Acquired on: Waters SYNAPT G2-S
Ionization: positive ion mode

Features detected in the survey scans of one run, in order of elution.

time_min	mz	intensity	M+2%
16.07	374.373	2.4e2	-
16.07	709.112	2.0e2	-
16.09	528.507	6.2e2	-
16.09	530.521	5.5e2	-
16.09	403.408	2.6e2	-
16.09	304.058	2.0e2	-
16.09	327.197	2.0e2	-
16.11	408.356	4.2e2	-
16.11	350.107	3.1e2	-
16.11	182.079	2.4e2	-
16.11	359.118	2.3e2	-
16.11	310.166	2.2e2	-
16.13	266.997	5.0e2	-
16.13	691.591	3.1e2	-
16.13	681.570	2.8e2	-
16.13	689.481	2.6e2	-
16.13	333.075	2.6e2	-
16.13	354.282	2.1e2	-
16.15	402.405	5.4e2	-
16.15	389.392	5.2e2	-
16.15	571.592	4.2e2	-
16.15	417.028	3.3e2	-
16.15	725.508	2.3e2	-
16.17	837.227	6.5e2	-
16.17	209.010	2.6e2	-
16.17	638.297	2.4e2	-
16.17	333.035	1.9e2	-
16.19	212.235	4.5e2	-
16.19	800.228	3.7e2	-
16.19	500.476	3.2e2	-
16.19	171.147	3.0e2	-
16.19	230.137	3.0e2	-
16.19	391.201	2.1e2	-
16.21	286.306	3.1e2	-
16.21	520.133	2.6e2	-
16.22	392.240	3.8e2	-
16.22	343.987	3.0e2	-
16.22	783.135	2.9e2	-
16.22	637.301	2.5e2	-
16.22	615.447	2.4e2	-
